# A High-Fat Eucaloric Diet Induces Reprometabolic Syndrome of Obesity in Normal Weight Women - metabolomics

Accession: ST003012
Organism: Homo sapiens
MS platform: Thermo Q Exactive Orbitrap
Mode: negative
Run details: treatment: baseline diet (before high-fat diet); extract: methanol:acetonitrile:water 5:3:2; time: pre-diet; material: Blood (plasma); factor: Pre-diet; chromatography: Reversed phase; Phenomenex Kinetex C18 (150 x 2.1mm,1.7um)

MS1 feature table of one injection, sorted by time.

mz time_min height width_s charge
256.847 1.81 9.6e4 7 -
395.190 1.81 8.5e4 1 -
197.191 1.81 6.0e4 2 -
211.170 1.81 4.8e4 2 -
431.229 1.81 3.8e4 2 -
157.068 1.82 3.2e5 5 1
144.922 1.82 2.9e5 8 -
201.149 1.82 2.6e5 5 1
171.138 1.82 2.5e5 2 -
121.051 1.82 2.1e5 2 -
221.085 1.82 1.5e5 5 -
93.000 1.82 1.5e5 9 -
227.165 1.82 1.3e5 4 -
447.135 1.82 1.3e5 2 -
338.660 1.82 1.3e5 2 -
161.063 1.82 1.1e5 4 -
235.101 1.82 1.1e5 5 -
241.181 1.82 9.5e4 5 -
412.967 1.82 9.3e4 2 -
177.078 1.82 8.8e4 6 -
110.043 1.82 6.9e4 10 -
161.046 1.82 6.6e4 8 -
303.200 1.82 6.5e4 2 -
187.062 1.82 6.5e4 2 -
151.061 1.82 6.3e4 9 -
219.088 1.82 5.9e4 2 -
202.073 1.82 5.6e4 6 -
495.274 1.82 5.5e4 3 -
101.932 1.82 5.5e4 8 -
190.073 1.82 5.3e4 6 -
678.327 1.82 5.2e4 2 -
158.118 1.82 5.2e4 2 -
216.089 1.82 4.9e4 5 -
81.044 1.82 4.7e4 10 -
172.062 1.82 4.5e4 5 -
366.673 1.82 4.4e4 3 -
159.047 1.82 3.9e4 5 -
123.901 1.82 3.6e4 4 -
145.923 1.82 3.3e4 7 -
241.057 1.82 1.3e5 3 -
680.343 1.82 6.9e4 3 -
327.218 1.82 3.2e4 3 -
624.316 1.83 2.2e5 2 1
239.088 1.83 1.2e5 2 -
287.063 1.83 8.1e4 4 -
217.854 1.83 5.7e4 7 -
167.071 1.83 5.1e4 11 -
116.920 1.83 3.9e4 8 -
125.060 1.83 3.6e4 4 -
180.033 1.83 3.4e4 3 -
135.970 1.83 3.0e5 16 -
87.007 1.83 2.9e5 18 -
216.853 1.83 2.1e5 12 -
195.905 1.83 1.9e5 12 -
184.915 1.83 1.8e5 10 -
177.094 1.83 1.7e5 3 -
380.051 1.83 1.2e5 4 -
243.197 1.83 1.0e5 4 -
451.247 1.83 1.0e5 4 -
127.039 1.83 7.8e4 22 -
311.654 1.83 4.9e4 1 -
92.973 1.83 3.7e4 9 -
181.086 1.83 3.0e4 2 -
223.101 1.84 2.5e5 5 -
237.116 1.84 8.1e4 4 -
132.899 1.84 8.0e4 10 -
348.001 1.84 7.8e4 10 -
314.649 1.84 6.5e4 1 -
118.917 1.84 6.0e4 5 -
156.000 1.84 5.4e4 9 -
277.034 1.84 5.0e4 5 -
317.215 1.84 4.7e4 1 -
198.931 1.84 4.4e4 7 -
115.039 1.84 2.6e5 22 -
434.991 1.84 2.0e5 4 1
383.006 1.84 1.3e5 4 -
163.079 1.84 1.3e5 4 -
329.047 1.84 1.1e5 6 -
87.044 1.84 1.1e5 33 -
85.028 1.84 8.4e4 20 -
116.921 1.84 7.6e4 10 -
196.901 1.84 7.5e4 6 -
229.144 1.84 7.4e4 4 -
431.048 1.84 6.9e4 3 -
160.935 1.84 5.8e4 6 -
142.050 1.84 5.6e4 4 -
117.931 1.84 5.4e4 7 -
108.044 1.84 4.9e4 8 -
147.027 1.84 4.7e4 3 -
117.018 1.84 4.6e4 6 -
347.003 1.84 4.4e4 9 -
353.032 1.85 2.6e5 4 1
321.027 1.85 2.1e5 4 -
416.981 1.85 1.1e5 4 1
329.233 1.85 9.9e4 3 -
102.955 1.85 8.1e4 19 -
255.196 1.85 7.9e4 4 -
162.019 1.85 7.2e4 5 -
426.999 1.85 7.1e4 4 -
122.974 1.85 7.0e4 15 -
